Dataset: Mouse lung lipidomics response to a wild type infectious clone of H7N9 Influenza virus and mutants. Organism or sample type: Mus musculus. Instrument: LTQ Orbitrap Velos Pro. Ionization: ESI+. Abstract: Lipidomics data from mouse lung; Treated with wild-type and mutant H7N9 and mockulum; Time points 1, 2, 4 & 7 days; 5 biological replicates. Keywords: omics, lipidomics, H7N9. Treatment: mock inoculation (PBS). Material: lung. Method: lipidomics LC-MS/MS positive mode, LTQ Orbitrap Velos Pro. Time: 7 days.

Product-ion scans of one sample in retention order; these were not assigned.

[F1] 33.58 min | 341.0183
<peaks>
MZ=323.2411 rel_int=100
MZ=267.0687 rel_int=57
MZ=299.1644 rel_int=55
MZ=326.0841 rel_int=54
MZ=281.3434 rel_int=50
MZ=325.0322 rel_int=49
MZ=285.2687 rel_int=32
MZ=322.1904 rel_int=29
MZ=283.0944 rel_int=28
MZ=305.1975 rel_int=21
MZ=324.2075 rel_int=21
MZ=295.2352 rel_int=17
MZ=313.0815 rel_int=14
MZ=249.2644 rel_int=13
</peaks>

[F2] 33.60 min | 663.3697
<peaks>
MZ=605.3612 rel_int=100
MZ=607.4734 rel_int=66
MZ=645.3183 rel_int=26
MZ=606.4328 rel_int=8
MZ=565.5458 rel_int=7
MZ=469.4363 rel_int=7
MZ=551.4752 rel_int=7
MZ=617.4595 rel_int=5
MZ=608.6575 rel_int=5
MZ=589.6631 rel_int=5
MZ=603.5270 rel_int=4
</peaks>

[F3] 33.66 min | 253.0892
<peaks>
MZ=210.9771 rel_int=100
MZ=235.1197 rel_int=97
MZ=195.0176 rel_int=86
MZ=193.0768 rel_int=34
MZ=59.0902 rel_int=31
MZ=217.1719 rel_int=20
MZ=207.2270 rel_int=14
MZ=169.0034 rel_int=9
MZ=179.1441 rel_int=6
MZ=153.1949 rel_int=6
MZ=236.1592 rel_int=5
MZ=151.1761 rel_int=5
MZ=211.9707 rel_int=4
MZ=141.1521 rel_int=4
</peaks>

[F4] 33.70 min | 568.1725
<peaks>
MZ=523.2997 rel_int=100
MZ=550.3318 rel_int=55
MZ=505.3548 rel_int=43
MZ=481.3076 rel_int=32
MZ=463.2451 rel_int=29
MZ=551.4866 rel_int=18
MZ=510.3469 rel_int=17
MZ=487.2425 rel_int=11
MZ=524.2868 rel_int=10
MZ=447.4335 rel_int=6
MZ=371.0721 rel_int=6
MZ=532.2924 rel_int=5
MZ=533.4631 rel_int=5
MZ=462.4707 rel_int=5
</peaks>

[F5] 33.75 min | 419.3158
<peaks>
MZ=275.0893 rel_int=100
MZ=127.0449 rel_int=74
MZ=293.1399 rel_int=38
MZ=401.2752 rel_int=38
MZ=265.2600 rel_int=13
MZ=149.0274 rel_int=11
MZ=374.3484 rel_int=8
MZ=274.2649 rel_int=8
MZ=289.1997 rel_int=8
MZ=356.1963 rel_int=7
MZ=377.1473 rel_int=7
MZ=359.3062 rel_int=7
MZ=402.1718 rel_int=6
MZ=361.1803 rel_int=6
</peaks>

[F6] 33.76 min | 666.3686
<peaks>
MZ=621.3111 rel_int=100
MZ=509.1854 rel_int=41
MZ=565.2485 rel_int=13
MZ=335.1774 rel_int=9
MZ=279.1149 rel_int=9
MZ=453.1231 rel_int=8
MZ=271.2061 rel_int=7
MZ=433.1544 rel_int=6
MZ=223.0521 rel_int=5
</peaks>

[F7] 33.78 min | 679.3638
<peaks>
MZ=661.5997 rel_int=100
MZ=621.5034 rel_int=64
MZ=606.4475 rel_int=52
MZ=660.7127 rel_int=41
MZ=605.5094 rel_int=37
MZ=623.2995 rel_int=26
MZ=184.1144 rel_int=23
MZ=591.4341 rel_int=20
MZ=662.8414 rel_int=19
MZ=616.4960 rel_int=19
MZ=619.6118 rel_int=18
MZ=494.8296 rel_int=17
MZ=603.4800 rel_int=15
MZ=562.5156 rel_int=15
</peaks>

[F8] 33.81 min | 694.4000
<peaks>
MZ=621.2964 rel_int=100
MZ=551.5386 rel_int=77
MZ=676.5607 rel_int=43
MZ=649.5529 rel_int=27
MZ=675.8188 rel_int=25
MZ=677.5182 rel_int=21
MZ=631.5441 rel_int=14
MZ=579.5353 rel_int=14
MZ=595.5446 rel_int=14
MZ=550.5012 rel_int=13
MZ=634.4109 rel_int=10
MZ=184.0490 rel_int=10
MZ=613.5114 rel_int=8
MZ=553.2975 rel_int=8
</peaks>

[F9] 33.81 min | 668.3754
<peaks>
MZ=623.3173 rel_int=100
MZ=511.1918 rel_int=26
MZ=510.1889 rel_int=16
MZ=622.3148 rel_int=12
MZ=567.2535 rel_int=10
MZ=280.1184 rel_int=5
MZ=279.1152 rel_int=4
MZ=509.1863 rel_int=4
</peaks>

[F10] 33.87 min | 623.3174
<peaks>
MZ=434.1726 rel_int=100
MZ=433.1788 rel_int=64
MZ=435.1575 rel_int=25
MZ=566.3043 rel_int=22
MZ=510.2293 rel_int=17
MZ=377.0710 rel_int=12
MZ=378.0890 rel_int=11
MZ=567.3071 rel_int=11
MZ=352.1769 rel_int=8
MZ=454.1428 rel_int=6
MZ=295.1011 rel_int=6
MZ=511.2083 rel_int=6
MZ=321.0161 rel_int=5
MZ=509.2269 rel_int=5
</peaks>

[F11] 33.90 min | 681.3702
<peaks>
MZ=622.3607 rel_int=100
MZ=663.4330 rel_int=75
MZ=621.3907 rel_int=60
MZ=636.4177 rel_int=31
MZ=635.4346 rel_int=25
MZ=625.5226 rel_int=20
MZ=645.5395 rel_int=16
MZ=617.4637 rel_int=15
MZ=639.3217 rel_int=13
MZ=496.3820 rel_int=13
MZ=623.3970 rel_int=12
MZ=590.4706 rel_int=11
MZ=662.4994 rel_int=11
MZ=646.4705 rel_int=10
</peaks>

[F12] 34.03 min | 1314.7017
<peaks>
MZ=1252.4119 rel_int=100
MZ=1254.9327 rel_int=50
MZ=756.3668 rel_int=49
MZ=1107.8718 rel_int=42
MZ=1238.7855 rel_int=41
MZ=1240.1755 rel_int=39
MZ=926.2200 rel_int=37
MZ=1183.1879 rel_int=26
MZ=1297.2561 rel_int=23
MZ=1169.2379 rel_int=21
MZ=946.1056 rel_int=20
MZ=935.5704 rel_int=18
MZ=1230.6627 rel_int=18
MZ=727.6166 rel_int=17
</peaks>

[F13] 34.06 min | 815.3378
<peaks>
MZ=195.0359 rel_int=100
MZ=184.0733 rel_int=48
MZ=116.9681 rel_int=39
</peaks>

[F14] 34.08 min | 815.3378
<peaks>
MZ=194.9776 rel_int=100
MZ=630.6090 rel_int=40
MZ=629.5751 rel_int=26
MZ=183.9773 rel_int=13
MZ=797.6791 rel_int=7
</peaks>

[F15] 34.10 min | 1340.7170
<peaks>
MZ=719.4182 rel_int=100
MZ=720.4427 rel_int=87
MZ=1221.7603 rel_int=15
MZ=1281.1853 rel_int=14
MZ=1323.7822 rel_int=12
MZ=1224.3246 rel_int=11
MZ=1034.0823 rel_int=10
MZ=1237.8876 rel_int=9
MZ=690.3876 rel_int=9
MZ=907.0641 rel_int=8
MZ=368.2490 rel_int=8
MZ=920.3271 rel_int=7
MZ=1010.7396 rel_int=7
MZ=659.3353 rel_int=7
</peaks>

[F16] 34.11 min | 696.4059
<peaks>
MZ=621.2802 rel_int=100
MZ=678.5706 rel_int=12
MZ=651.3517 rel_int=11
MZ=622.3280 rel_int=11
MZ=511.4989 rel_int=10
MZ=679.3599 rel_int=10
MZ=623.3395 rel_int=9
MZ=598.3116 rel_int=8
MZ=633.5845 rel_int=7
MZ=640.4114 rel_int=7
MZ=615.5835 rel_int=5
MZ=636.2678 rel_int=5
MZ=652.4477 rel_int=5
MZ=572.6422 rel_int=4
</peaks>

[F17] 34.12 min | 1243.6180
<peaks>
MZ=622.4164 rel_int=100
MZ=621.3397 rel_int=55
MZ=623.4344 rel_int=54
MZ=891.4315 rel_int=26
MZ=1175.7651 rel_int=23
MZ=890.5676 rel_int=19
MZ=1003.6328 rel_int=18
MZ=1040.8337 rel_int=16
MZ=805.4825 rel_int=16
MZ=1168.9218 rel_int=16
MZ=1057.7726 rel_int=15
MZ=661.4360 rel_int=14
MZ=1215.5310 rel_int=14
MZ=1224.9907 rel_int=14
</peaks>

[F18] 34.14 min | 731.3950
<peaks>
MZ=184.0733 rel_int=100
MZ=481.2807 rel_int=11
MZ=621.3004 rel_int=6
MZ=510.1725 rel_int=5
</peaks>

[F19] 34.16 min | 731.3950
<peaks>
MZ=481.3107 rel_int=100
MZ=184.0336 rel_int=91
MZ=633.5842 rel_int=36
MZ=713.7515 rel_int=33
MZ=590.6978 rel_int=27
MZ=713.0056 rel_int=27
MZ=714.5631 rel_int=22
MZ=671.3147 rel_int=20
MZ=686.1710 rel_int=15
MZ=561.5279 rel_int=12
MZ=646.3373 rel_int=11
MZ=425.2326 rel_int=10
MZ=715.3014 rel_int=10
MZ=372.3049 rel_int=10
</peaks>

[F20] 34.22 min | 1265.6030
<peaks>
MZ=644.3251 rel_int=100
MZ=643.3204 rel_int=58
MZ=645.3046 rel_int=55
</peaks>

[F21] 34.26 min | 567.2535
<peaks>
MZ=567.2538 rel_int=100
MZ=511.1918 rel_int=65
MZ=455.1285 rel_int=32
MZ=223.0520 rel_int=28
MZ=280.1178 rel_int=23
MZ=272.2092 rel_int=22
MZ=273.2127 rel_int=22
MZ=224.0550 rel_int=21
MZ=216.1465 rel_int=19
MZ=215.1431 rel_int=19
MZ=454.1255 rel_int=18
MZ=279.1147 rel_int=17
MZ=271.2058 rel_int=17
MZ=379.0974 rel_int=16
</peaks>

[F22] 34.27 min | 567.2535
<peaks>
MZ=511.2219 rel_int=100
MZ=510.2502 rel_int=23
MZ=522.0162 rel_int=13
MZ=337.1658 rel_int=9
MZ=336.1713 rel_int=8
MZ=272.1954 rel_int=5
MZ=455.1926 rel_int=5
MZ=335.1758 rel_int=4
MZ=273.1983 rel_int=4
</peaks>

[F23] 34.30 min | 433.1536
<peaks>
MZ=377.0550 rel_int=100
MZ=320.9869 rel_int=27
MZ=279.0704 rel_int=20
MZ=244.9650 rel_int=11
MZ=215.0770 rel_int=7
MZ=223.0061 rel_int=6
MZ=377.7054 rel_int=5
</peaks>

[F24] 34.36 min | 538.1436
<peaks>
MZ=301.0591 rel_int=100
MZ=299.0621 rel_int=99
MZ=149.0452 rel_int=98
MZ=417.0362 rel_int=72
MZ=283.0488 rel_int=67
MZ=281.0518 rel_int=60
MZ=346.9751 rel_int=37
MZ=300.0619 rel_int=36
MZ=104.1072 rel_int=28
MZ=167.0552 rel_int=28
MZ=151.0419 rel_int=23
MZ=282.0533 rel_int=22
MZ=361.0259 rel_int=19
MZ=184.0742 rel_int=15
</peaks>

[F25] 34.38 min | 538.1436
<peaks>
MZ=521.1558 rel_int=100
MZ=505.0645 rel_int=38
MZ=520.5176 rel_int=15
MZ=493.3145 rel_int=15
MZ=283.0699 rel_int=9
MZ=492.3787 rel_int=8
MZ=281.0662 rel_int=7
MZ=282.1029 rel_int=4
</peaks>

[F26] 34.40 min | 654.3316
<peaks>
MZ=637.3406 rel_int=100
MZ=598.3651 rel_int=13
MZ=636.4365 rel_int=11
MZ=591.5651 rel_int=5
</peaks>

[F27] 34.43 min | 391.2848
<peaks>
MZ=148.9949 rel_int=100
MZ=279.1156 rel_int=94
MZ=113.0886 rel_int=34
MZ=260.9642 rel_int=27
MZ=166.9721 rel_int=22
MZ=373.2857 rel_int=6
</peaks>

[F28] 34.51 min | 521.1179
<peaks>
MZ=281.0565 rel_int=100
MZ=223.0459 rel_int=47
MZ=503.2552 rel_int=40
MZ=297.0817 rel_int=34
MZ=299.0176 rel_int=33
MZ=475.2931 rel_int=18
MZ=476.2894 rel_int=15
MZ=434.2343 rel_int=11
MZ=207.0988 rel_int=10
MZ=502.5362 rel_int=8
MZ=433.3118 rel_int=6
</peaks>

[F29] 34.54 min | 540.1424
<peaks>
MZ=523.2352 rel_int=100
MZ=477.3743 rel_int=40
MZ=522.5515 rel_int=35
MZ=495.4991 rel_int=25
MZ=507.1647 rel_int=17
MZ=521.4313 rel_int=10
MZ=459.4929 rel_int=7
MZ=494.6673 rel_int=6
MZ=283.1162 rel_int=6
MZ=482.3440 rel_int=6
MZ=480.2758 rel_int=5
</peaks>

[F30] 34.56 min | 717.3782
<peaks>
MZ=619.5247 rel_int=100
MZ=699.4855 rel_int=48
MZ=700.6746 rel_int=33
MZ=672.4398 rel_int=31
MZ=654.1688 rel_int=27
MZ=657.5187 rel_int=21
MZ=681.6971 rel_int=19
MZ=605.5981 rel_int=15
MZ=659.4321 rel_int=15
MZ=561.3688 rel_int=15
MZ=481.2965 rel_int=15
MZ=184.0547 rel_int=13
MZ=544.2679 rel_int=12
MZ=687.0688 rel_int=11
</peaks>

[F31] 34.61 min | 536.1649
<peaks>
MZ=299.0622 rel_int=100
MZ=281.0515 rel_int=71
MZ=415.0371 rel_int=53
MZ=149.0450 rel_int=43
MZ=359.0292 rel_int=15
MZ=344.9767 rel_int=12
MZ=341.0183 rel_int=10
MZ=167.0556 rel_int=10
MZ=503.1072 rel_int=10
MZ=221.0845 rel_int=9
MZ=223.0637 rel_int=9
MZ=239.0945 rel_int=5
MZ=449.1495 rel_int=4
</peaks>

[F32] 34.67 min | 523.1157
<peaks>
MZ=505.3355 rel_int=100
MZ=282.9968 rel_int=84
MZ=281.0081 rel_int=66
MZ=504.5825 rel_int=42
MZ=299.0338 rel_int=39
MZ=223.0068 rel_int=34
MZ=301.0183 rel_int=28
MZ=297.0755 rel_int=25
MZ=224.9848 rel_int=24
MZ=282.0634 rel_int=21
MZ=298.1494 rel_int=14
MZ=477.5286 rel_int=11
MZ=506.3640 rel_int=11
MZ=224.0561 rel_int=11
</peaks>

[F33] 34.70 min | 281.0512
<peaks>
MZ=263.1710 rel_int=100
MZ=245.2366 rel_int=25
MZ=221.1806 rel_int=21
MZ=235.2352 rel_int=19
MZ=223.1751 rel_int=11
MZ=207.1388 rel_int=7
MZ=105.0527 rel_int=7
MZ=262.2016 rel_int=7
MZ=249.1492 rel_int=7
MZ=239.1839 rel_int=7
MZ=264.1545 rel_int=6
MZ=246.1910 rel_int=5
MZ=253.1626 rel_int=5
MZ=281.0527 rel_int=5
</peaks>

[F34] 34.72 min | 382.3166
<peaks>
MZ=103.0465 rel_int=100
MZ=175.1046 rel_int=57
MZ=337.2001 rel_int=36
MZ=364.2860 rel_int=28
MZ=322.1649 rel_int=6
MZ=365.4426 rel_int=5
</peaks>

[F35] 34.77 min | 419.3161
<peaks>
MZ=275.0355 rel_int=100
MZ=126.9913 rel_int=82
MZ=293.1266 rel_int=57
MZ=85.0728 rel_int=25
MZ=261.0129 rel_int=23
MZ=141.0005 rel_int=20
MZ=289.1085 rel_int=18
MZ=113.0303 rel_int=15
MZ=279.1340 rel_int=11
MZ=148.9472 rel_int=8
MZ=401.2514 rel_int=8
MZ=307.1543 rel_int=4
</peaks>

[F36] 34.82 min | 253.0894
<peaks>
MZ=210.9596 rel_int=100
MZ=235.1057 rel_int=93
MZ=194.9673 rel_int=77
MZ=59.0767 rel_int=41
MZ=193.1115 rel_int=39
MZ=217.2022 rel_int=35
MZ=207.1428 rel_int=18
MZ=168.9943 rel_int=15
MZ=97.0975 rel_int=9
MZ=197.0439 rel_int=9
MZ=151.1398 rel_int=8
MZ=165.1421 rel_int=7
MZ=123.1595 rel_int=6
MZ=236.0649 rel_int=6
</peaks>

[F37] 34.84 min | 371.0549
<peaks>
MZ=329.0000 rel_int=100
MZ=355.0412 rel_int=57
MZ=259.1398 rel_int=44
MZ=353.2303 rel_int=25
MZ=195.0045 rel_int=20
MZ=241.0745 rel_int=17
MZ=128.9527 rel_int=13
MZ=311.0082 rel_int=11
MZ=146.9717 rel_int=11
MZ=294.9723 rel_int=9
MZ=268.7487 rel_int=5
</peaks>

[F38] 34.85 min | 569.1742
<peaks>
MZ=524.1506 rel_int=100
MZ=523.2784 rel_int=25
MZ=551.5181 rel_int=18
MZ=506.3826 rel_int=7
MZ=550.7996 rel_int=6
MZ=224.1466 rel_int=5
MZ=505.3266 rel_int=4
MZ=511.3003 rel_int=4
MZ=195.0452 rel_int=4
MZ=510.2414 rel_int=4
</peaks>

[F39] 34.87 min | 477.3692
<peaks>
MZ=459.3440 rel_int=100
MZ=460.3073 rel_int=19
MZ=395.1682 rel_int=14
MZ=435.2629 rel_int=13
MZ=417.4380 rel_int=12
MZ=419.4002 rel_int=12
MZ=418.4874 rel_int=11
MZ=165.0300 rel_int=10
MZ=414.3741 rel_int=10
MZ=401.3233 rel_int=8
MZ=431.4250 rel_int=8
MZ=433.3815 rel_int=8
MZ=369.2377 rel_int=8
MZ=389.4291 rel_int=8
</peaks>

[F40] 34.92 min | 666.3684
<peaks>
MZ=621.3107 rel_int=100
MZ=509.1852 rel_int=41
MZ=565.2483 rel_int=13
MZ=335.1773 rel_int=10
MZ=279.1146 rel_int=9
MZ=453.1227 rel_int=9
MZ=271.2059 rel_int=7
MZ=433.1539 rel_int=6
</peaks>

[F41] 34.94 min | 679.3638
<peaks>
MZ=661.5990 rel_int=100
MZ=662.6042 rel_int=56
MZ=619.1940 rel_int=41
MZ=621.4087 rel_int=41
MZ=184.0253 rel_int=37
MZ=605.3695 rel_int=24
MZ=635.2268 rel_int=23
MZ=633.7352 rel_int=20
MZ=623.5212 rel_int=17
MZ=606.5706 rel_int=17
MZ=660.6747 rel_int=16
MZ=616.7937 rel_int=13
MZ=423.2867 rel_int=13
MZ=494.5875 rel_int=13
</peaks>

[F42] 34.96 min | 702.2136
<peaks>
MZ=667.1558 rel_int=100
MZ=445.0897 rel_int=98
MZ=429.1428 rel_int=77
MZ=371.0665 rel_int=71
MZ=355.0860 rel_int=29
MZ=223.0360 rel_int=24
MZ=684.2720 rel_int=20
MZ=297.0320 rel_int=19
MZ=685.2004 rel_int=19
MZ=281.0079 rel_int=13
MZ=519.2216 rel_int=11
MZ=207.0330 rel_int=11
MZ=650.8461 rel_int=10
MZ=463.1246 rel_int=9
</peaks>

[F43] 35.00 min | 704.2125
<peaks>
MZ=669.1756 rel_int=100
MZ=447.1887 rel_int=61
MZ=431.1470 rel_int=41
MZ=371.1880 rel_int=25
MZ=429.1533 rel_int=25
MZ=373.1259 rel_int=22
MZ=446.1542 rel_int=17
MZ=223.0330 rel_int=16
MZ=445.2776 rel_int=14
MZ=686.5278 rel_int=12
MZ=297.1528 rel_int=12
MZ=184.1159 rel_int=12
MZ=521.2480 rel_int=11
MZ=430.1749 rel_int=11
</peaks>

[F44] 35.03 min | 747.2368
<peaks>
MZ=184.0731 rel_int=100
MZ=463.2192 rel_int=10
MZ=185.0774 rel_int=9
MZ=709.2547 rel_int=4
</peaks>

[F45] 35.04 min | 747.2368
<peaks>
MZ=183.9955 rel_int=100
MZ=649.5833 rel_int=53
MZ=729.5605 rel_int=29
MZ=606.6949 rel_int=22
MZ=728.8085 rel_int=21
MZ=463.2164 rel_int=20
MZ=730.6279 rel_int=19
MZ=703.7449 rel_int=17
MZ=687.5530 rel_int=15
MZ=689.6519 rel_int=13
MZ=688.4877 rel_int=12
MZ=731.2762 rel_int=12
MZ=605.8920 rel_int=11
MZ=508.4153 rel_int=11
</peaks>

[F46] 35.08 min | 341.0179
<peaks>
MZ=324.9187 rel_int=100
MZ=323.3212 rel_int=65
MZ=305.3301 rel_int=26
MZ=326.0932 rel_int=24
MZ=281.2270 rel_int=16
MZ=322.3653 rel_int=10
MZ=285.2561 rel_int=8
MZ=295.2463 rel_int=8
MZ=299.2541 rel_int=7
MZ=298.2834 rel_int=5
MZ=123.1197 rel_int=4
MZ=267.3352 rel_int=4
MZ=181.2188 rel_int=4
</peaks>

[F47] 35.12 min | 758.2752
<peaks>
MZ=183.9755 rel_int=100
MZ=503.0717 rel_int=85
MZ=280.9995 rel_int=69
MZ=429.0421 rel_int=50
MZ=698.5651 rel_int=30
MZ=699.6344 rel_int=18
MZ=740.5107 rel_int=18
MZ=355.0929 rel_int=10
MZ=617.6270 rel_int=8
MZ=415.1005 rel_int=8
MZ=341.0382 rel_int=8
MZ=739.8052 rel_int=7
MZ=697.7399 rel_int=6
MZ=660.6283 rel_int=5
</peaks>

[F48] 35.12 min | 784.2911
<peaks>
MZ=184.0733 rel_int=100
MZ=100.1123 rel_int=64
MZ=207.9981 rel_int=10
MZ=185.0776 rel_int=6
MZ=120.9666 rel_int=5
</peaks>

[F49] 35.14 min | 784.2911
<peaks>
MZ=599.6039 rel_int=100
MZ=183.9727 rel_int=64
MZ=748.5612 rel_int=50
MZ=766.5742 rel_int=44
MZ=725.5262 rel_int=39
MZ=724.5480 rel_int=39
MZ=421.3546 rel_int=32
MZ=643.5731 rel_int=27
MZ=445.1562 rel_int=25
MZ=697.6530 rel_int=23
MZ=207.9356 rel_int=19
MZ=765.7843 rel_int=18
MZ=577.5598 rel_int=14
MZ=429.2032 rel_int=14
</peaks>

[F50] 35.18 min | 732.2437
<peaks>
MZ=447.1301 rel_int=100
MZ=431.0734 rel_int=96
MZ=669.1465 rel_int=79
MZ=371.0805 rel_int=49
MZ=429.0278 rel_int=43
MZ=373.0784 rel_int=39
MZ=445.1986 rel_int=39
MZ=430.1573 rel_int=36
MZ=446.1061 rel_int=35
MZ=357.1227 rel_int=30
MZ=355.1543 rel_int=27
MZ=372.0893 rel_int=25
MZ=223.0163 rel_int=21
MZ=297.1147 rel_int=16
</peaks>

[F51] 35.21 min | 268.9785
<peaks>
MZ=251.1519 rel_int=100
MZ=233.2313 rel_int=22
MZ=251.9304 rel_int=10
MZ=186.9773 rel_int=8
MZ=209.2148 rel_int=6
MZ=123.1285 rel_int=4
</peaks>

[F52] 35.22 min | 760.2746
<peaks>
MZ=184.0070 rel_int=100
MZ=505.1679 rel_int=25
MZ=575.6801 rel_int=21
MZ=504.2621 rel_int=20
MZ=281.0641 rel_int=18
MZ=742.6399 rel_int=12
MZ=355.0664 rel_int=11
MZ=283.0406 rel_int=10
MZ=371.1401 rel_int=10
MZ=503.1136 rel_int=9
MZ=428.9954 rel_int=9
MZ=430.1640 rel_int=8
MZ=743.3257 rel_int=7
MZ=184.9760 rel_int=5
</peaks>

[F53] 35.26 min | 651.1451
<peaks>
MZ=633.4967 rel_int=100
MZ=445.2326 rel_int=61
MZ=632.4724 rel_int=35
MZ=595.3134 rel_int=30
MZ=341.4232 rel_int=29
MZ=281.0323 rel_int=29
MZ=429.1802 rel_int=29
MZ=575.5337 rel_int=26
MZ=606.5709 rel_int=25
MZ=355.1337 rel_int=24
MZ=634.4437 rel_int=24
MZ=389.1469 rel_int=22
MZ=577.5369 rel_int=20
MZ=576.7033 rel_int=18
</peaks>

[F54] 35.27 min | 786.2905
<peaks>
MZ=601.6106 rel_int=100
MZ=184.0607 rel_int=55
MZ=768.7271 rel_int=21
MZ=600.9757 rel_int=19
MZ=727.4353 rel_int=14
MZ=726.5699 rel_int=12
MZ=645.5767 rel_int=12
MZ=767.8633 rel_int=12
MZ=579.6769 rel_int=11
MZ=688.6140 rel_int=11
MZ=748.4756 rel_int=10
MZ=669.2948 rel_int=10
MZ=422.3504 rel_int=9
MZ=421.4421 rel_int=9
</peaks>

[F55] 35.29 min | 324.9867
<peaks>
MZ=324.9876 rel_int=100
MZ=307.2756 rel_int=92
MZ=289.2073 rel_int=24
MZ=279.1435 rel_int=23
MZ=265.0211 rel_int=12
MZ=280.1377 rel_int=10
MZ=283.9332 rel_int=10
MZ=308.3129 rel_int=9
MZ=281.1834 rel_int=7
MZ=259.2897 rel_int=7
MZ=269.2213 rel_int=7
MZ=213.2604 rel_int=6
MZ=247.2745 rel_int=5
MZ=97.1251 rel_int=4
</peaks>

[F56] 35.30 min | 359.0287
<peaks>
MZ=289.0029 rel_int=100
MZ=287.0065 rel_int=91
MZ=288.0079 rel_int=26
MZ=268.9977 rel_int=13
MZ=324.9830 rel_int=11
MZ=184.9726 rel_int=11
MZ=242.9661 rel_int=10
MZ=131.1437 rel_int=9
MZ=251.7225 rel_int=9
</peaks>

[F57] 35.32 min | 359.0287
<peaks>
MZ=341.2089 rel_int=100
MZ=270.9696 rel_int=71
MZ=314.2176 rel_int=54
MZ=342.2081 rel_int=37
MZ=299.0882 rel_int=35
MZ=269.0658 rel_int=34
MZ=303.1921 rel_int=23
MZ=301.0146 rel_int=21
MZ=296.2644 rel_int=21
MZ=313.2607 rel_int=18
MZ=317.3813 rel_int=17
MZ=343.1182 rel_int=14
MZ=165.0613 rel_int=13
MZ=289.0963 rel_int=13
</peaks>

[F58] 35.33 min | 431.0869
<peaks>
MZ=343.0467 rel_int=100
MZ=341.0495 rel_int=18
MZ=342.1156 rel_int=16
MZ=321.0450 rel_int=11
MZ=319.0329 rel_int=6
</peaks>

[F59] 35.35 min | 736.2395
<peaks>
MZ=184.0089 rel_int=100
MZ=673.2866 rel_int=60
MZ=449.1557 rel_int=56
MZ=433.1770 rel_int=45
MZ=451.1719 rel_int=31
MZ=373.1711 rel_int=30
MZ=446.9503 rel_int=29
MZ=375.1115 rel_int=26
MZ=432.1009 rel_int=25
MZ=450.1475 rel_int=25
MZ=434.1191 rel_int=22
MZ=435.0894 rel_int=20
MZ=374.1235 rel_int=20
MZ=359.0433 rel_int=18
</peaks>

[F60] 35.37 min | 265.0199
<peaks>
MZ=247.1818 rel_int=100
MZ=207.0369 rel_int=18
MZ=149.0537 rel_int=12
MZ=229.2301 rel_int=11
MZ=219.1954 rel_int=11
MZ=223.2010 rel_int=10
MZ=179.2001 rel_int=9
MZ=175.2103 rel_int=8
MZ=209.1742 rel_int=8
MZ=135.1075 rel_int=8
MZ=195.0937 rel_int=6
MZ=151.1911 rel_int=6
MZ=177.1420 rel_int=6
MZ=125.0955 rel_int=6
</peaks>
